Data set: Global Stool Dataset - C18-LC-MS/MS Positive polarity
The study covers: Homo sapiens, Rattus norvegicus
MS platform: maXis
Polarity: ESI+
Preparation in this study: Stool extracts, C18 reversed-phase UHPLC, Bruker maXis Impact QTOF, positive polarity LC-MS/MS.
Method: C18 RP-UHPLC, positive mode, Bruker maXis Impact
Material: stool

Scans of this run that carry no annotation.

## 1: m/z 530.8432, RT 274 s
BEGIN PEAKS
176.1067 ; intensité 19
202.1226 ; intensité 19
224.1528 ; intensité 20
235.1430 ; intensité 20
242.1511 ; intensité 37
255.1594 ; intensité 78
261.1594 ; intensité 33
267.1806 ; intensité 42
268.1668 ; intensité 56
281.1741 ; intensité 21
287.1734 ; intensité 24
297.6849 ; intensité 20
309.2063 ; intensité 100
309.7072 ; intensité 39
310.6935 ; intensité 52
311.1943 ; intensité 18
323.7007 ; intensité 38
324.2014 ; intensité 32
END PEAKS

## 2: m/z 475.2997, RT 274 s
BEGIN PEAKS
120.0804 ; intensité 28
150.0910 ; intensité 5
176.1062 ; intensité 7
177.1114 ; intensité 6
211.1453 ; intensité 21
219.1492 ; intensité 14
229.1541 ; intensité 100
230.1571 ; intensité 15
242.1525 ; intensité 6
247.1431 ; intensité 5
254.1729 ; intensité 11
255.1588 ; intensité 16
261.1585 ; intensité 7
268.1661 ; intensité 11
287.1738 ; intensité 5
296.1988 ; intensité 8
310.6929 ; intensité 7
393.2080 ; intensité 6
END PEAKS

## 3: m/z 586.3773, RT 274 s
BEGIN PEAKS
235.1421 ; intensité 21
242.1510 ; intensité 36
255.1588 ; intensité 81
268.1671 ; intensité 52
280.1885 ; intensité 21
287.1739 ; intensité 21
297.6858 ; intensité 25
310.6925 ; intensité 59
322.2125 ; intensité 100
322.7154 ; intensité 38
323.6996 ; intensité 53
324.2017 ; intensité 32
336.7087 ; intensité 33
364.7392 ; intensité 57
365.2410 ; intensité 37
366.2294 ; intensité 25
379.2342 ; intensité 24
379.7374 ; intensité 24
END PEAKS

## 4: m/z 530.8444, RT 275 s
BEGIN PEAKS
150.0918 ; intensité 16
176.1063 ; intensité 16
224.1532 ; intensité 20
235.1441 ; intensité 19
242.1519 ; intensité 37
255.1596 ; intensité 67
261.1584 ; intensité 24
267.1815 ; intensité 30
268.1680 ; intensité 47
281.1753 ; intensité 18
287.1752 ; intensité 23
297.6859 ; intensité 18
309.2070 ; intensité 100
309.7075 ; intensité 34
310.6937 ; intensité 47
311.1956 ; intensité 18
323.7015 ; intensité 48
324.2023 ; intensité 20
END PEAKS

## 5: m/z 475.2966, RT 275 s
BEGIN PEAKS
120.0806 ; intensité 25
133.0850 ; intensité 5
150.0912 ; intensité 5
176.1072 ; intensité 6
183.1492 ; intensité 4
202.1220 ; intensité 5
211.1450 ; intensité 14
219.1480 ; intensité 14
229.1546 ; intensité 100
230.1564 ; intensité 11
242.1504 ; intensité 7
254.1731 ; intensité 10
255.1597 ; intensité 16
261.1579 ; intensité 5
268.1674 ; intensité 11
296.1978 ; intensité 8
310.6946 ; intensité 5
376.2223 ; intensité 4
END PEAKS

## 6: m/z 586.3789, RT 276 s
BEGIN PEAKS
242.1521 ; intensité 51
255.1592 ; intensité 93
261.1588 ; intensité 31
268.1662 ; intensité 51
279.6885 ; intensité 39
281.1756 ; intensité 26
287.1745 ; intensité 27
297.6859 ; intensité 61
310.6942 ; intensité 73
322.2147 ; intensité 100
322.7156 ; intensité 47
323.7019 ; intensité 74
336.7079 ; intensité 36
364.7406 ; intensité 60
365.2420 ; intensité 46
366.2263 ; intensité 34
379.2365 ; intensité 40
379.7374 ; intensité 26
END PEAKS

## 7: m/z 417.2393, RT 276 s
BEGIN PEAKS
107.0479 ; intensité 37
124.0741 ; intensité 49
129.0991 ; intensité 47
133.0856 ; intensité 100
136.0725 ; intensité 36
144.0769 ; intensité 83
150.0914 ; intensité 51
165.0542 ; intensité 53
176.1079 ; intensité 51
177.1117 ; intensité 55
180.1023 ; intensité 56
197.1300 ; intensité 39
198.1379 ; intensité 86
202.1199 ; intensité 40
228.1360 ; intensité 48
242.1502 ; intensité 79
255.1608 ; intensité 38
357.1330 ; intensité 59
END PEAKS

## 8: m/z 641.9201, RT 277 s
BEGIN PEAKS
242.1551 ; intensité 45
255.1624 ; intensité 89
261.1634 ; intensité 27
268.1711 ; intensité 30
297.6884 ; intensité 49
310.6983 ; intensité 64
323.7040 ; intensité 67
324.2044 ; intensité 26
335.2248 ; intensité 36
336.7145 ; intensité 35
366.2321 ; intensité 31
377.7524 ; intensité 100
378.2534 ; intensité 57
379.2389 ; intensité 48
379.7392 ; intensité 26
392.2453 ; intensité 49
420.2791 ; intensité 30
434.7737 ; intensité 29
END PEAKS

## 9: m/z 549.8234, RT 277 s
BEGIN PEAKS
110.0719 ; intensité 6
120.0817 ; intensité 5
133.0873 ; intensité 3
136.0761 ; intensité 5
159.0915 ; intensité 4
171.1114 ; intensité 3
180.1040 ; intensité 7
185.1660 ; intensité 3
201.1278 ; intensité 3
212.1057 ; intensité 3
249.1249 ; intensité 3
256.1537 ; intensité 3
297.6841 ; intensité 4
427.1936 ; intensité 3
507.2964 ; intensité 4
540.8162 ; intensité 10
541.3177 ; intensité 8
549.8228 ; intensité 100
END PEAKS

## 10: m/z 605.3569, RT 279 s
BEGIN PEAKS
120.0839 ; intensité 2
132.0998 ; intensité 2
136.0797 ; intensité 5
173.1326 ; intensité 3
185.1322 ; intensité 3
201.1249 ; intensité 4
203.1394 ; intensité 3
215.1398 ; intensité 3
235.1089 ; intensité 2
243.1376 ; intensité 3
308.2049 ; intensité 3
562.8319 ; intensité 3
563.3324 ; intensité 3
595.2482 ; intensité 3
596.3536 ; intensité 4
596.8571 ; intensité 3
603.3724 ; intensité 2
605.3590 ; intensité 100
END PEAKS

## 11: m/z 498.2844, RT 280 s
BEGIN PEAKS
110.0721 ; intensité 43
133.0868 ; intensité 51
145.0846 ; intensité 31
177.1126 ; intensité 44
183.1472 ; intensité 27
261.1285 ; intensité 48
305.1571 ; intensité 33
349.1819 ; intensité 57
350.1832 ; intensité 38
375.1982 ; intensité 32
393.2095 ; intensité 100
394.2104 ; intensité 28
405.2109 ; intensité 49
437.2389 ; intensité 41
438.2365 ; intensité 35
449.2330 ; intensité 47
481.2603 ; intensité 82
493.2633 ; intensité 85
END PEAKS

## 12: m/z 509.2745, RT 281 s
BEGIN PEAKS
110.0692 ; intensité 15
120.0823 ; intensité 7
129.1014 ; intensité 9
136.0753 ; intensité 10
169.1327 ; intensité 7
217.1328 ; intensité 8
229.1543 ; intensité 15
277.0999 ; intensité 7
305.1587 ; intensité 8
393.2120 ; intensité 9
405.2063 ; intensité 10
437.2404 ; intensité 14
449.2380 ; intensité 8
481.2602 ; intensité 17
506.2646 ; intensité 11
506.7668 ; intensité 24
507.2714 ; intensité 9
509.2763 ; intensité 100
END PEAKS

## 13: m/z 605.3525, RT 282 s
BEGIN PEAKS
129.1044 ; intensité 3
133.0864 ; intensité 4
136.0745 ; intensité 5
143.1184 ; intensité 8
159.0939 ; intensité 12
171.1132 ; intensité 5
183.1086 ; intensité 3
187.1079 ; intensité 4
215.1376 ; intensité 3
247.1120 ; intensité 3
287.1406 ; intensité 4
288.1400 ; intensité 4
300.1552 ; intensité 3
344.1629 ; intensité 3
393.2059 ; intensité 3
596.3497 ; intensité 3
596.8456 ; intensité 6
605.3519 ; intensité 100
END PEAKS

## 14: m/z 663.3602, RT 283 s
BEGIN PEAKS
136.0776 ; intensité 16
171.1511 ; intensité 11
188.0726 ; intensité 5
199.1467 ; intensité 13
205.0999 ; intensité 7
233.1310 ; intensité 4
261.1267 ; intensité 5
302.1546 ; intensité 100
303.1573 ; intensité 15
304.1590 ; intensité 2
465.2202 ; intensité 11
466.2226 ; intensité 4
660.8940 ; intensité 4
661.3973 ; intensité 5
END PEAKS

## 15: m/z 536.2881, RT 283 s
BEGIN PEAKS
104.0540 ; intensité 25
120.0821 ; intensité 59
129.1036 ; intensité 15
130.0661 ; intensité 15
171.1134 ; intensité 12
181.0987 ; intensité 17
199.1097 ; intensité 14
206.1022 ; intensité 49
233.1692 ; intensité 16
248.1640 ; intensité 35
251.1250 ; intensité 100
252.1274 ; intensité 17
279.1200 ; intensité 17
282.1465 ; intensité 18
349.2112 ; intensité 17
428.2530 ; intensité 11
446.2661 ; intensité 52
447.2700 ; intensité 13
END PEAKS

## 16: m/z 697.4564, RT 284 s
BEGIN PEAKS
242.1552 ; intensité 68
255.1621 ; intensité 78
297.6893 ; intensité 56
298.1917 ; intensité 44
310.6983 ; intensité 100
311.1989 ; intensité 72
323.7055 ; intensité 76
353.2248 ; intensité 52
366.2330 ; intensité 75
379.2403 ; intensité 79
390.7626 ; intensité 98
391.2638 ; intensité 49
392.2495 ; intensité 56
433.2877 ; intensité 98
433.7914 ; intensité 78
434.7758 ; intensité 54
447.7852 ; intensité 48
688.4536 ; intensité 47
END PEAKS

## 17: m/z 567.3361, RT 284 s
BEGIN PEAKS
110.0731 ; intensité 14
111.0457 ; intensité 14
120.0830 ; intensité 24
121.0669 ; intensité 16
129.1020 ; intensité 25
133.0871 ; intensité 100
136.0780 ; intensité 26
155.0722 ; intensité 19
177.1140 ; intensité 37
184.1112 ; intensité 15
239.1506 ; intensité 30
375.2065 ; intensité 14
393.2154 ; intensité 16
535.2595 ; intensité 17
535.7706 ; intensité 20
564.2948 ; intensité 22
564.8052 ; intensité 24
565.8116 ; intensité 14
END PEAKS

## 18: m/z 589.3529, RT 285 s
BEGIN PEAKS
133.0892 ; intensité 52
242.1557 ; intensité 36
255.1650 ; intensité 91
268.1721 ; intensité 82
279.6933 ; intensité 26
287.1806 ; intensité 30
297.6936 ; intensité 37
310.7002 ; intensité 77
311.2017 ; intensité 32
322.2213 ; intensité 100
322.7221 ; intensité 56
323.7087 ; intensité 71
324.2110 ; intensité 32
364.7484 ; intensité 35
365.2522 ; intensité 44
366.2356 ; intensité 25
379.2434 ; intensité 31
379.7460 ; intensité 26
END PEAKS

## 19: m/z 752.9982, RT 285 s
BEGIN PEAKS
255.1655 ; intensité 51
297.6918 ; intensité 47
310.7007 ; intensité 74
323.7099 ; intensité 45
353.2262 ; intensité 35
366.2341 ; intensité 91
366.7395 ; intensité 49
379.2435 ; intensité 58
421.7726 ; intensité 40
434.7784 ; intensité 59
446.3000 ; intensité 100
446.8000 ; intensité 44
447.7863 ; intensité 33
488.8261 ; intensité 59
489.3282 ; intensité 51
490.3170 ; intensité 38
743.9968 ; intensité 42
744.4966 ; intensité 34
END PEAKS

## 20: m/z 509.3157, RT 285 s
BEGIN PEAKS
102.0561 ; intensité 32
120.0823 ; intensité 100
129.1042 ; intensité 42
130.0674 ; intensité 44
133.0888 ; intensité 72
136.0725 ; intensité 29
144.0780 ; intensité 34
145.0894 ; intensité 47
159.0930 ; intensité 42
164.0737 ; intensité 30
166.0647 ; intensité 30
173.1316 ; intensité 72
201.1277 ; intensité 61
216.1398 ; intensité 44
229.1640 ; intensité 39
254.1782 ; intensité 33
283.1773 ; intensité 29
430.3323 ; intensité 30
END PEAKS

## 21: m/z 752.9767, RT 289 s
BEGIN PEAKS
242.1491 ; intensité 38
255.1584 ; intensité 47
297.6835 ; intensité 76
298.1846 ; intensité 46
310.6927 ; intensité 100
311.1939 ; intensité 56
323.7013 ; intensité 78
353.2172 ; intensité 43
366.2256 ; intensité 82
379.2346 ; intensité 56
379.7368 ; intensité 43
434.7686 ; intensité 62
446.2886 ; intensité 99
446.7895 ; intensité 48
447.7758 ; intensité 49
488.8126 ; intensité 67
743.9714 ; intensité 57
744.4730 ; intensité 51
END PEAKS

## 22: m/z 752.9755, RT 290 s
BEGIN PEAKS
242.1486 ; intensité 45
255.1571 ; intensité 49
297.6832 ; intensité 64
310.6908 ; intensité 100
323.6989 ; intensité 54
353.2151 ; intensité 49
366.2242 ; intensité 78
366.7242 ; intensité 42
379.2322 ; intensité 83
379.7353 ; intensité 41
421.7582 ; intensité 50
434.7652 ; intensité 58
446.2868 ; intensité 91
446.7876 ; intensité 46
447.7758 ; intensité 65
488.8113 ; intensité 58
489.3164 ; intensité 50
744.4741 ; intensité 41
END PEAKS

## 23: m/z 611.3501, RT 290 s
BEGIN PEAKS
111.0432 ; intensité 22
113.0598 ; intensité 15
133.0849 ; intensité 100
136.0754 ; intensité 14
137.0584 ; intensité 19
155.0693 ; intensité 24
175.0941 ; intensité 14
177.1093 ; intensité 67
178.1167 ; intensité 14
195.1210 ; intensité 19
221.1369 ; intensité 22
283.1714 ; intensité 15
287.1401 ; intensité 13
305.1541 ; intensité 20
608.3124 ; intensité 34
608.8162 ; intensité 27
609.3146 ; intensité 30
609.8079 ; intensité 20
END PEAKS

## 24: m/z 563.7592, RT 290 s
BEGIN PEAKS
110.0706 ; intensité 32
136.0744 ; intensité 26
192.0996 ; intensité 20
207.1206 ; intensité 14
235.1169 ; intensité 33
237.1212 ; intensité 100
238.1253 ; intensité 14
255.2080 ; intensité 15
285.1337 ; intensité 12
400.1603 ; intensité 22
430.3259 ; intensité 20
457.2031 ; intensité 33
490.3438 ; intensité 12
497.2075 ; intensité 18
526.7496 ; intensité 33
527.2535 ; intensité 23
535.7560 ; intensité 80
536.2575 ; intensité 42
END PEAKS

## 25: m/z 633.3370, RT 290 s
BEGIN PEAKS
111.0420 ; intensité 4
133.0850 ; intensité 16
177.1097 ; intensité 7
211.1412 ; intensité 5
217.1036 ; intensité 7
261.1284 ; intensité 7
305.1531 ; intensité 7
331.1725 ; intensité 4
349.1784 ; intensité 4
393.2041 ; intensité 10
437.2313 ; intensité 16
438.2329 ; intensité 5
481.2556 ; intensité 10
630.3273 ; intensité 29
630.8268 ; intensité 30
631.3267 ; intensité 22
631.8329 ; intensité 7
633.3346 ; intensité 100
END PEAKS

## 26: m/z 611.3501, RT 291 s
BEGIN PEAKS
129.1012 ; intensité 18
133.0847 ; intensité 100
136.0744 ; intensité 28
148.0603 ; intensité 20
155.0699 ; intensité 22
159.0941 ; intensité 18
177.1090 ; intensité 35
180.1005 ; intensité 15
187.1413 ; intensité 17
197.1304 ; intensité 14
239.1453 ; intensité 17
242.1509 ; intensité 14
305.1532 ; intensité 15
323.7033 ; intensité 18
437.2760 ; intensité 18
608.3101 ; intensité 33
608.8224 ; intensité 20
609.3139 ; intensité 16
END PEAKS

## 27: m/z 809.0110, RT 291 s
BEGIN PEAKS
297.6824 ; intensité 73
310.6927 ; intensité 79
311.1923 ; intensité 44
323.6989 ; intensité 56
353.2185 ; intensité 41
366.2236 ; intensité 100
366.7257 ; intensité 47
379.2308 ; intensité 83
379.7317 ; intensité 40
421.7599 ; intensité 42
434.7682 ; intensité 57
490.8005 ; intensité 44
501.8223 ; intensité 88
503.3110 ; intensité 68
544.3520 ; intensité 63
799.5038 ; intensité 50
800.0051 ; intensité 79
800.5055 ; intensité 43
END PEAKS

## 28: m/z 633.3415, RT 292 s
BEGIN PEAKS
99.0427 ; intensité 14
111.0423 ; intensité 15
133.0843 ; intensité 100
155.0681 ; intensité 30
177.1104 ; intensité 48
195.1188 ; intensité 15
199.0930 ; intensité 27
239.1472 ; intensité 25
243.1199 ; intensité 23
287.1451 ; intensité 17
305.1520 ; intensité 15
349.1788 ; intensité 19
393.2078 ; intensité 27
481.2611 ; intensité 23
630.3232 ; intensité 51
630.8262 ; intensité 43
631.3301 ; intensité 39
631.8353 ; intensité 14
END PEAKS

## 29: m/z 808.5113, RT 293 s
BEGIN PEAKS
297.6838 ; intensité 62
310.6927 ; intensité 76
323.7010 ; intensité 58
353.2178 ; intensité 58
366.2264 ; intensité 81
379.2336 ; intensité 91
392.2452 ; intensité 45
421.7574 ; intensité 70
434.7684 ; intensité 69
435.2693 ; intensité 40
447.7756 ; intensité 39
490.3019 ; intensité 53
501.8212 ; intensité 100
502.3225 ; intensité 64
544.8497 ; intensité 52
799.5059 ; intensité 68
800.0039 ; intensité 85
800.5042 ; intensité 40
END PEAKS

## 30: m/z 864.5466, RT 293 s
BEGIN PEAKS
297.6834 ; intensité 53
310.6923 ; intensité 87
353.2189 ; intensité 48
366.2273 ; intensité 84
366.7279 ; intensité 46
379.2331 ; intensité 83
421.7606 ; intensité 54
434.7641 ; intensité 57
447.7737 ; intensité 62
490.3005 ; intensité 55
503.3047 ; intensité 59
515.3330 ; intensité 52
557.3570 ; intensité 63
557.8561 ; intensité 55
558.8424 ; intensité 51
855.0380 ; intensité 86
855.5390 ; intensité 100
856.0413 ; intensité 53
END PEAKS

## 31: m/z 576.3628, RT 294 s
BEGIN PEAKS
138.0909 ; intensité 69
235.1429 ; intensité 67
242.1508 ; intensité 92
255.1576 ; intensité 76
261.1586 ; intensité 59
268.1661 ; intensité 59
297.6833 ; intensité 100
309.8594 ; intensité 55
310.6917 ; intensité 97
318.8671 ; intensité 56
323.6981 ; intensité 80
336.7078 ; intensité 59
355.8877 ; intensité 99
379.2304 ; intensité 98
400.2582 ; intensité 93
401.2508 ; intensité 64
401.9176 ; intensité 64
428.9402 ; intensité 80
END PEAKS

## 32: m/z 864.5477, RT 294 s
BEGIN PEAKS
297.6851 ; intensité 50
310.6969 ; intensité 51
323.7017 ; intensité 44
353.2193 ; intensité 41
366.2278 ; intensité 76
379.2341 ; intensité 69
379.7411 ; intensité 40
408.7521 ; intensité 46
421.7590 ; intensité 60
422.2618 ; intensité 40
434.7676 ; intensité 60
514.8313 ; intensité 47
515.3320 ; intensité 39
557.3576 ; intensité 44
557.8598 ; intensité 85
855.0410 ; intensité 61
855.5461 ; intensité 100
856.0417 ; intensité 49
END PEAKS

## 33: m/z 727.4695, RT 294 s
BEGIN PEAKS
172.0725 ; intensité 35
199.1802 ; intensité 66
214.1167 ; intensité 37
227.1766 ; intensité 47
271.1394 ; intensité 100
285.1535 ; intensité 63
353.2181 ; intensité 40
356.2291 ; intensité 41
384.2226 ; intensité 65
385.2246 ; intensité 32
398.2389 ; intensité 67
452.2856 ; intensité 50
469.3101 ; intensité 55
470.3198 ; intensité 31
480.2831 ; intensité 68
497.3062 ; intensité 75
593.3662 ; intensité 40
727.4696 ; intensité 53
END PEAKS

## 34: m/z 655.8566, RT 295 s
BEGIN PEAKS
111.0437 ; intensité 10
133.0852 ; intensité 47
136.0742 ; intensité 11
155.0689 ; intensité 8
177.1127 ; intensité 20
195.1211 ; intensité 11
261.1301 ; intensité 9
305.1548 ; intensité 9
349.1816 ; intensité 8
393.2066 ; intensité 7
437.2335 ; intensité 10
481.2609 ; intensité 13
525.2834 ; intensité 7
652.3399 ; intensité 13
652.8420 ; intensité 21
653.3424 ; intensité 17
653.8411 ; intensité 9
655.8501 ; intensité 100
END PEAKS

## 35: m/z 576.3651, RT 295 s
BEGIN PEAKS
133.0855 ; intensité 50
138.0904 ; intensité 50
164.1059 ; intensité 54
235.1417 ; intensité 48
242.1515 ; intensité 67
255.1606 ; intensité 68
268.1647 ; intensité 68
297.6814 ; intensité 52
310.6935 ; intensité 100
323.7021 ; intensité 70
355.8889 ; intensité 67
364.2274 ; intensité 86
366.2255 ; intensité 51
371.9065 ; intensité 61
379.2339 ; intensité 46
400.2579 ; intensité 96
401.2517 ; intensité 95
428.9426 ; intensité 75
END PEAKS

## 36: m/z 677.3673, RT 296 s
BEGIN PEAKS
129.1024 ; intensité 4
133.0857 ; intensité 14
155.0702 ; intensité 5
177.1123 ; intensité 7
205.0951 ; intensité 4
261.1296 ; intensité 6
302.1498 ; intensité 11
305.1580 ; intensité 6
349.1810 ; intensité 4
393.2094 ; intensité 4
437.2340 ; intensité 7
481.2586 ; intensité 8
525.2891 ; intensité 4
674.3547 ; intensité 28
674.8553 ; intensité 22
675.3586 ; intensité 16
675.8627 ; intensité 7
677.3638 ; intensité 100
END PEAKS

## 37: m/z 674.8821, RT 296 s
BEGIN PEAKS
120.0791 ; intensité 21
129.0990 ; intensité 23
133.0855 ; intensité 100
155.0700 ; intensité 23
173.0763 ; intensité 21
177.1109 ; intensité 56
217.1030 ; intensité 22
261.1301 ; intensité 38
287.1505 ; intensité 19
302.1498 ; intensité 27
305.1561 ; intensité 47
331.1721 ; intensité 22
349.1822 ; intensité 35
393.2118 ; intensité 60
437.2340 ; intensité 57
481.2592 ; intensité 49
525.2875 ; intensité 39
569.3110 ; intensité 18
END PEAKS

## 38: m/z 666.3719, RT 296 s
BEGIN PEAKS
111.0438 ; intensité 24
133.0856 ; intensité 100
137.0582 ; intensité 37
177.1100 ; intensité 55
180.0987 ; intensité 22
199.0965 ; intensité 24
217.1038 ; intensité 39
261.1307 ; intensité 56
283.1693 ; intensité 25
305.1537 ; intensité 43
349.1817 ; intensité 52
375.1962 ; intensité 26
393.2102 ; intensité 58
437.2350 ; intensité 58
481.2622 ; intensité 77
525.2881 ; intensité 51
526.2836 ; intensité 21
569.3145 ; intensité 24
END PEAKS

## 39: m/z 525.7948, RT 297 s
BEGIN PEAKS
118.0855 ; intensité 41
129.1009 ; intensité 80
159.1091 ; intensité 41
165.1047 ; intensité 31
171.1147 ; intensité 37
185.1300 ; intensité 39
187.1071 ; intensité 42
200.1410 ; intensité 39
201.1238 ; intensité 54
205.1202 ; intensité 100
227.1353 ; intensité 32
227.1738 ; intensité 32
229.1161 ; intensité 50
244.1243 ; intensité 48
292.0930 ; intensité 31
387.1806 ; intensité 36
504.2781 ; intensité 36
510.2839 ; intensité 33
END PEAKS

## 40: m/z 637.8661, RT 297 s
BEGIN PEAKS
136.0752 ; intensité 16
159.0911 ; intensité 9
171.1483 ; intensité 13
175.1179 ; intensité 18
185.1640 ; intensité 10
199.1448 ; intensité 15
199.1793 ; intensité 74
200.1832 ; intensité 8
213.1586 ; intensité 11
227.1748 ; intensité 100
228.1785 ; intensité 13
256.1427 ; intensité 14
284.1397 ; intensité 11
312.2293 ; intensité 8
326.2425 ; intensité 29
327.2479 ; intensité 8
344.1825 ; intensité 9
404.2216 ; intensité 7
END PEAKS

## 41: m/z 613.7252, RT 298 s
BEGIN PEAKS
255.1583 ; intensité 48
268.1693 ; intensité 56
310.6929 ; intensité 75
311.1979 ; intensité 46
323.7009 ; intensité 66
324.2036 ; intensité 48
355.8892 ; intensité 63
364.2292 ; intensité 59
366.2262 ; intensité 94
379.2347 ; intensité 78
392.9129 ; intensité 81
401.2515 ; intensité 100
401.9168 ; intensité 48
409.2623 ; intensité 53
429.9373 ; intensité 54
437.2807 ; intensité 83
437.9499 ; intensité 51
447.2789 ; intensité 55
END PEAKS

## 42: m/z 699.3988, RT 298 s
BEGIN PEAKS
133.0853 ; intensité 100
155.0686 ; intensité 31
177.1098 ; intensité 51
261.1292 ; intensité 25
297.6879 ; intensité 22
305.1545 ; intensité 23
310.6932 ; intensité 37
323.7035 ; intensité 26
349.1832 ; intensité 23
379.2360 ; intensité 29
390.7573 ; intensité 31
433.2832 ; intensité 31
433.7810 ; intensité 22
437.2323 ; intensité 24
696.3648 ; intensité 69
696.8687 ; intensité 85
697.3729 ; intensité 50
697.8717 ; intensité 21
END PEAKS

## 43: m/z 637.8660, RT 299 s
BEGIN PEAKS
120.0801 ; intensité 12
136.0761 ; intensité 27
158.0947 ; intensité 10
159.0922 ; intensité 14
171.1486 ; intensité 14
175.1164 ; intensité 16
185.1642 ; intensité 10
199.1439 ; intensité 13
199.1798 ; intensité 76
200.1835 ; intensité 14
227.1749 ; intensité 100
228.1789 ; intensité 12
235.1436 ; intensité 10
263.1383 ; intensité 10
284.1374 ; intensité 14
326.2423 ; intensité 32
344.1817 ; intensité 9
404.2248 ; intensité 17
END PEAKS

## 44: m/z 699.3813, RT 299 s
BEGIN PEAKS
133.0858 ; intensité 12
177.1137 ; intensité 5
215.1387 ; intensité 5
242.1490 ; intensité 5
261.1298 ; intensité 5
297.6887 ; intensité 4
305.1567 ; intensité 4
310.6942 ; intensité 6
323.7013 ; intensité 4
349.1821 ; intensité 5
433.2847 ; intensité 4
437.2341 ; intensité 7
481.2613 ; intensité 4
525.2909 ; intensité 4
696.3700 ; intensité 20
696.8690 ; intensité 13
697.3727 ; intensité 11
699.3781 ; intensité 100
END PEAKS

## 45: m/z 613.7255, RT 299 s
BEGIN PEAKS
138.0902 ; intensité 45
164.1042 ; intensité 47
242.1506 ; intensité 41
297.6835 ; intensité 47
310.6932 ; intensité 58
323.7010 ; intensité 78
355.8905 ; intensité 65
366.2285 ; intensité 48
379.2370 ; intensité 55
392.9104 ; intensité 68
401.2515 ; intensité 100
409.2668 ; intensité 41
409.9253 ; intensité 39
437.2810 ; intensité 95
437.9484 ; intensité 44
438.2754 ; intensité 68
465.9699 ; intensité 45
475.2946 ; intensité 48
END PEAKS

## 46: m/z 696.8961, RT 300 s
BEGIN PEAKS
133.0854 ; intensité 100
177.1107 ; intensité 27
217.1042 ; intensité 16
242.1509 ; intensité 15
261.1301 ; intensité 25
297.6835 ; intensité 16
305.1566 ; intensité 21
310.6929 ; intensité 38
323.7005 ; intensité 20
349.1845 ; intensité 36
390.7561 ; intensité 21
393.2100 ; intensité 40
433.2840 ; intensité 24
437.2336 ; intensité 42
481.2624 ; intensité 48
525.2914 ; intensité 33
569.3141 ; intensité 16
674.3523 ; intensité 17
END PEAKS

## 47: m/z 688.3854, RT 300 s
BEGIN PEAKS
110.0714 ; intensité 31
133.0865 ; intensité 100
138.0916 ; intensité 27
177.1125 ; intensité 38
310.6875 ; intensité 28
349.1840 ; intensité 33
393.2107 ; intensité 50
401.2486 ; intensité 48
429.9397 ; intensité 28
437.2369 ; intensité 73
438.2759 ; intensité 43
475.2893 ; intensité 34
481.2601 ; intensité 58
483.9656 ; intensité 27
511.3279 ; intensité 29
512.3220 ; intensité 30
525.2842 ; intensité 40
569.3149 ; intensité 30
END PEAKS

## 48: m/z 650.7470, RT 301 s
BEGIN PEAKS
112.0756 ; intensité 56
138.0915 ; intensité 53
164.1045 ; intensité 57
255.1589 ; intensité 55
310.6937 ; intensité 72
355.8886 ; intensité 71
364.2257 ; intensité 77
366.2266 ; intensité 54
392.9110 ; intensité 75
401.2502 ; intensité 93
429.9365 ; intensité 68
438.2729 ; intensité 99
446.2856 ; intensité 60
446.9471 ; intensité 52
474.3043 ; intensité 100
474.9718 ; intensité 68
475.2984 ; intensité 77
484.3008 ; intensité 56
END PEAKS

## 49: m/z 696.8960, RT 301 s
BEGIN PEAKS
111.0439 ; intensité 37
133.0854 ; intensité 100
137.0588 ; intensité 33
155.0705 ; intensité 42
177.1118 ; intensité 68
243.1234 ; intensité 34
261.1302 ; intensité 58
297.6899 ; intensité 34
305.1573 ; intensité 32
310.6941 ; intensité 36
323.6993 ; intensité 36
331.1726 ; intensité 49
349.1826 ; intensité 68
393.2098 ; intensité 56
435.2682 ; intensité 32
437.2341 ; intensité 79
481.2572 ; intensité 92
569.3171 ; intensité 34
END PEAKS

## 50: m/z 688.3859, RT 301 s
BEGIN PEAKS
133.0845 ; intensité 73
150.0873 ; intensité 72
176.1061 ; intensité 52
237.1356 ; intensité 52
364.2319 ; intensité 53
366.2235 ; intensité 81
392.9115 ; intensité 78
401.2492 ; intensité 75
429.9332 ; intensité 67
437.2362 ; intensité 71
438.2757 ; intensité 78
475.2969 ; intensité 61
475.9595 ; intensité 51
481.2576 ; intensité 100
482.9770 ; intensité 78
483.3048 ; intensité 62
511.3283 ; intensité 59
511.6587 ; intensité 59
END PEAKS

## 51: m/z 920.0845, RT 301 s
BEGIN PEAKS
310.6955 ; intensité 67
353.2169 ; intensité 47
366.2269 ; intensité 60
422.7630 ; intensité 41
434.7664 ; intensité 45
490.3009 ; intensité 58
490.8042 ; intensité 44
503.3104 ; intensité 51
570.3699 ; intensité 59
570.8725 ; intensité 51
588.3629 ; intensité 44
613.3958 ; intensité 45
627.3860 ; intensité 49
868.5543 ; intensité 44
910.5770 ; intensité 78
911.0745 ; intensité 100
911.5774 ; intensité 44
912.0820 ; intensité 47
END PEAKS

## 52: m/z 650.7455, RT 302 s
BEGIN PEAKS
138.0904 ; intensité 56
255.1571 ; intensité 71
310.6911 ; intensité 58
311.1933 ; intensité 47
318.8651 ; intensité 54
323.7008 ; intensité 67
355.8875 ; intensité 92
364.2232 ; intensité 63
379.2341 ; intensité 49
393.2440 ; intensité 52
401.2488 ; intensité 97
429.9328 ; intensité 55
438.2719 ; intensité 100
438.9376 ; intensité 73
445.9526 ; intensité 52
446.2865 ; intensité 49
474.3007 ; intensité 99
474.9716 ; intensité 70
END PEAKS

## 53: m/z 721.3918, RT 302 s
BEGIN PEAKS
133.0847 ; intensité 9
177.1119 ; intensité 6
235.1414 ; intensité 3
243.1168 ; intensité 3
290.1851 ; intensité 3
305.1572 ; intensité 4
349.1807 ; intensité 5
393.2065 ; intensité 7
437.2325 ; intensité 6
481.2592 ; intensité 5
525.2849 ; intensité 4
548.3461 ; intensité 3
569.3106 ; intensité 5
718.3765 ; intensité 20
718.8797 ; intensité 12
719.3832 ; intensité 7
719.8853 ; intensité 6
721.3875 ; intensité 100
END PEAKS

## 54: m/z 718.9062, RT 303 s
BEGIN PEAKS
133.0847 ; intensité 100
177.1116 ; intensité 45
215.1382 ; intensité 16
217.1020 ; intensité 26
221.1371 ; intensité 22
261.1279 ; intensité 42
263.1391 ; intensité 17
302.1330 ; intensité 17
305.1563 ; intensité 31
349.1823 ; intensité 28
375.2003 ; intensité 20
393.2082 ; intensité 42
437.2351 ; intensité 43
481.2598 ; intensité 50
482.2631 ; intensité 23
525.2866 ; intensité 40
526.2886 ; intensité 20
569.3128 ; intensité 16
END PEAKS

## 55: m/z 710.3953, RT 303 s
BEGIN PEAKS
120.0787 ; intensité 32
133.0847 ; intensité 100
137.0587 ; intensité 17
155.0667 ; intensité 18
177.1094 ; intensité 35
195.1190 ; intensité 16
226.1163 ; intensité 17
247.1432 ; intensité 17
261.1292 ; intensité 26
305.1568 ; intensité 35
349.1821 ; intensité 32
393.2066 ; intensité 38
419.2261 ; intensité 19
437.2310 ; intensité 43
438.2338 ; intensité 19
481.2571 ; intensité 53
525.2843 ; intensité 58
569.3126 ; intensité 28
END PEAKS

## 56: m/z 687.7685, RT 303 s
BEGIN PEAKS
310.6896 ; intensité 88
364.2268 ; intensité 72
366.2285 ; intensité 60
392.9104 ; intensité 100
401.2505 ; intensité 96
401.9166 ; intensité 65
429.9337 ; intensité 66
434.7691 ; intensité 64
438.2718 ; intensité 97
466.9591 ; intensité 62
475.2937 ; intensité 55
482.9736 ; intensité 78
483.3072 ; intensité 60
483.9679 ; intensité 80
511.3230 ; intensité 91
511.6603 ; intensité 79
512.3243 ; intensité 80
512.6547 ; intensité 60
END PEAKS

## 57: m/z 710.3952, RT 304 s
BEGIN PEAKS
113.0584 ; intensité 25
120.0795 ; intensité 32
133.0853 ; intensité 100
136.0730 ; intensité 34
177.1113 ; intensité 42
201.1168 ; intensité 24
213.0966 ; intensité 24
219.1471 ; intensité 25
221.1350 ; intensité 41
261.1279 ; intensité 34
305.1570 ; intensité 45
349.1812 ; intensité 47
393.2070 ; intensité 61
437.2325 ; intensité 51
439.2426 ; intensité 24
481.2626 ; intensité 83
569.3102 ; intensité 27
670.3761 ; intensité 21
END PEAKS

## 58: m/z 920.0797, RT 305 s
BEGIN PEAKS
366.2271 ; intensité 73
366.7296 ; intensité 55
421.7579 ; intensité 70
422.2704 ; intensité 45
434.7684 ; intensité 65
490.3036 ; intensité 45
490.8066 ; intensité 45
503.3145 ; intensité 63
545.8375 ; intensité 48
558.8420 ; intensité 69
570.3587 ; intensité 63
570.8621 ; intensité 60
571.8565 ; intensité 48
612.8857 ; intensité 60
868.5375 ; intensité 46
910.5723 ; intensité 82
911.0754 ; intensité 100
911.5694 ; intensité 45
END PEAKS

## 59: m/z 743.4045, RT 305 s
BEGIN PEAKS
133.0853 ; intensité 11
177.1107 ; intensité 6
197.1289 ; intensité 3
199.0950 ; intensité 3
217.1035 ; intensité 3
239.1511 ; intensité 3
261.1325 ; intensité 4
344.2195 ; intensité 3
349.1805 ; intensité 5
393.2088 ; intensité 11
437.2330 ; intensité 6
481.2603 ; intensité 10
525.2859 ; intensité 4
740.3931 ; intensité 17
740.8954 ; intensité 12
741.3993 ; intensité 10
741.8940 ; intensité 5
743.4031 ; intensité 100
END PEAKS

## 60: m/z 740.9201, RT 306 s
BEGIN PEAKS
131.0694 ; intensité 14
133.0850 ; intensité 100
137.0598 ; intensité 14
175.0959 ; intensité 14
177.1113 ; intensité 55
199.0920 ; intensité 16
221.1391 ; intensité 16
261.1281 ; intensité 15
305.1593 ; intensité 39
349.1826 ; intensité 24
375.2031 ; intensité 14
393.2087 ; intensité 23
437.2323 ; intensité 47
463.2487 ; intensité 15
481.2601 ; intensité 47
482.2583 ; intensité 15
525.2874 ; intensité 28
569.3097 ; intensité 27
END PEAKS

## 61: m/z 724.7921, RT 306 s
BEGIN PEAKS
133.0853 ; intensité 59
177.1112 ; intensité 37
392.9145 ; intensité 36
401.2520 ; intensité 51
429.9341 ; intensité 41
438.2720 ; intensité 41
475.2958 ; intensité 51
512.3188 ; intensité 45
520.0000 ; intensité 34
520.3329 ; intensité 52
520.9962 ; intensité 45
548.6838 ; intensité 54
549.3406 ; intensité 40
615.3450 ; intensité 32
721.3874 ; intensité 68
721.8892 ; intensité 100
722.3932 ; intensité 59
722.8942 ; intensité 38
END PEAKS

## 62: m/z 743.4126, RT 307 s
BEGIN PEAKS
95.0485 ; intensité 5
111.0436 ; intensité 5
131.0680 ; intensité 5
133.0854 ; intensité 18
137.0591 ; intensité 7
155.0692 ; intensité 6
177.1122 ; intensité 15
221.1364 ; intensité 6
305.1563 ; intensité 6
393.2068 ; intensité 6
437.2352 ; intensité 6
481.2620 ; intensité 7
525.2861 ; intensité 5
569.3159 ; intensité 5
740.3920 ; intensité 18
740.8932 ; intensité 8
741.3967 ; intensité 6
743.4034 ; intensité 100
END PEAKS

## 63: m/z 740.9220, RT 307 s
BEGIN PEAKS
111.0427 ; intensité 22
133.0862 ; intensité 100
134.0877 ; intensité 16
137.0594 ; intensité 22
155.0697 ; intensité 32
166.0872 ; intensité 16
177.1116 ; intensité 42
178.1196 ; intensité 16
261.1336 ; intensité 29
305.1543 ; intensité 36
331.1764 ; intensité 18
349.1826 ; intensité 22
393.2098 ; intensité 24
419.2298 ; intensité 18
437.2363 ; intensité 29
463.2578 ; intensité 16
481.2650 ; intensité 45
525.2828 ; intensité 19
END PEAKS

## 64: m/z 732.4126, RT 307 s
BEGIN PEAKS
124.0743 ; intensité 40
133.0859 ; intensité 100
136.0758 ; intensité 42
150.0887 ; intensité 39
229.1512 ; intensité 40
278.1137 ; intensité 47
310.6994 ; intensité 37
339.1745 ; intensité 32
349.1848 ; intensité 43
399.9019 ; intensité 53
400.2378 ; intensité 39
437.2349 ; intensité 76
462.9388 ; intensité 34
463.2520 ; intensité 38
481.2596 ; intensité 87
519.9799 ; intensité 39
525.2849 ; intensité 56
569.3185 ; intensité 72
END PEAKS

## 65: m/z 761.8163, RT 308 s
BEGIN PEAKS
133.0856 ; intensité 100
136.0763 ; intensité 39
177.1113 ; intensité 83
297.6847 ; intensité 43
349.1840 ; intensité 66
355.8857 ; intensité 35
392.9093 ; intensité 53
393.2080 ; intensité 50
434.7667 ; intensité 36
437.2336 ; intensité 57
438.2742 ; intensité 54
467.2976 ; intensité 37
475.2943 ; intensité 48
481.2609 ; intensité 46
520.9897 ; intensité 40
525.2872 ; intensité 41
557.0219 ; intensité 37
569.3088 ; intensité 36
END PEAKS

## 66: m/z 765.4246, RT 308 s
BEGIN PEAKS
130.0650 ; intensité 4
133.0861 ; intensité 7
137.0589 ; intensité 5
143.1170 ; intensité 6
155.0714 ; intensité 5
164.1066 ; intensité 5
177.1115 ; intensité 9
305.1551 ; intensité 6
349.1826 ; intensité 5
393.2097 ; intensité 9
437.2339 ; intensité 8
438.2684 ; intensité 5
512.6522 ; intensité 4
525.2887 ; intensité 7
762.4089 ; intensité 16
762.9053 ; intensité 10
763.4100 ; intensité 11
765.4169 ; intensité 100
END PEAKS

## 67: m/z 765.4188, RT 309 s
BEGIN PEAKS
133.0857 ; intensité 16
136.0741 ; intensité 6
150.0899 ; intensité 5
177.1110 ; intensité 9
189.1240 ; intensité 6
305.1603 ; intensité 7
355.8936 ; intensité 6
392.9156 ; intensité 6
393.2095 ; intensité 7
437.2343 ; intensité 9
481.2634 ; intensité 13
484.2997 ; intensité 6
525.2848 ; intensité 10
557.6934 ; intensité 5
762.4071 ; intensité 15
762.9156 ; intensité 12
763.4174 ; intensité 12
765.4163 ; intensité 100
END PEAKS

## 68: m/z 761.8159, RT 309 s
BEGIN PEAKS
133.0867 ; intensité 95
177.1120 ; intensité 82
392.9144 ; intensité 65
393.2061 ; intensité 58
429.9319 ; intensité 78
437.2355 ; intensité 58
438.2744 ; intensité 83
475.2942 ; intensité 100
475.9617 ; intensité 56
512.3196 ; intensité 54
525.2863 ; intensité 56
549.3366 ; intensité 55
550.0060 ; intensité 55
557.0214 ; intensité 78
557.3591 ; intensité 54
558.3496 ; intensité 61
585.3745 ; intensité 89
585.7092 ; intensité 84
END PEAKS

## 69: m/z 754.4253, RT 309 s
BEGIN PEAKS
113.0594 ; intensité 28
120.0793 ; intensité 37
133.0849 ; intensité 100
136.0744 ; intensité 34
144.0750 ; intensité 29
173.0788 ; intensité 33
177.1114 ; intensité 75
217.1034 ; intensité 41
243.1214 ; intensité 32
284.1734 ; intensité 27
287.1508 ; intensité 31
305.1597 ; intensité 32
349.1836 ; intensité 54
393.2074 ; intensité 61
437.2374 ; intensité 78
481.2587 ; intensité 69
482.2615 ; intensité 32
569.3151 ; intensité 45
END PEAKS

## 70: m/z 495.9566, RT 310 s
BEGIN PEAKS
110.0705 ; intensité 41
111.0426 ; intensité 34
124.9971 ; intensité 27
129.0551 ; intensité 27
129.0986 ; intensité 28
133.0843 ; intensité 84
159.0898 ; intensité 25
159.1135 ; intensité 25
177.1094 ; intensité 29
180.1021 ; intensité 62
184.0737 ; intensité 100
185.0737 ; intensité 32
189.0423 ; intensité 25
195.1227 ; intensité 27
301.1522 ; intensité 31
316.1169 ; intensité 27
343.1245 ; intensité 27
451.2523 ; intensité 25
END PEAKS

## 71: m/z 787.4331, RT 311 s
BEGIN PEAKS
133.0864 ; intensité 20
177.1107 ; intensité 11
261.1308 ; intensité 4
305.1580 ; intensité 5
331.1711 ; intensité 6
349.1843 ; intensité 7
375.1998 ; intensité 4
393.2071 ; intensité 6
419.2325 ; intensité 5
437.2386 ; intensité 5
481.2572 ; intensité 9
525.2878 ; intensité 8
569.3127 ; intensité 5
784.4177 ; intensité 12
784.9252 ; intensité 14
785.4207 ; intensité 11
785.9221 ; intensité 7
787.4294 ; intensité 100
END PEAKS

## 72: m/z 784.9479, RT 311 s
BEGIN PEAKS
133.0857 ; intensité 100
136.0751 ; intensité 25
155.0713 ; intensité 19
177.1127 ; intensité 75
199.0927 ; intensité 24
221.1367 ; intensité 27
223.1550 ; intensité 23
229.1534 ; intensité 17
261.1288 ; intensité 20
305.1556 ; intensité 27
349.1816 ; intensité 32
393.2099 ; intensité 53
437.2357 ; intensité 24
481.2621 ; intensité 57
525.2876 ; intensité 38
569.3105 ; intensité 40
613.3348 ; intensité 39
783.4247 ; intensité 23
END PEAKS

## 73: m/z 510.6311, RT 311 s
BEGIN PEAKS
110.0703 ; intensité 21
111.0423 ; intensité 19
120.0788 ; intensité 16
129.0700 ; intensité 17
133.0830 ; intensité 100
136.0769 ; intensité 32
137.0593 ; intensité 24
147.1141 ; intensité 16
153.0580 ; intensité 18
155.0701 ; intensité 16
159.0904 ; intensité 23
177.1135 ; intensité 24
235.1705 ; intensité 18
255.1162 ; intensité 18
301.1487 ; intensité 19
349.1860 ; intensité 21
481.2621 ; intensité 19
508.2780 ; intensité 30
END PEAKS

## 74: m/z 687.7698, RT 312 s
BEGIN PEAKS
310.6920 ; intensité 49
353.2225 ; intensité 53
355.8914 ; intensité 52
364.2268 ; intensité 57
366.2279 ; intensité 59
392.9145 ; intensité 50
401.2502 ; intensité 100
429.9377 ; intensité 67
438.2726 ; intensité 94
475.2955 ; intensité 58
475.9641 ; intensité 60
482.9745 ; intensité 75
483.3104 ; intensité 82
483.9688 ; intensité 46
484.2985 ; intensité 80
511.3242 ; intensité 74
511.6624 ; intensité 67
521.3286 ; intensité 52
END PEAKS
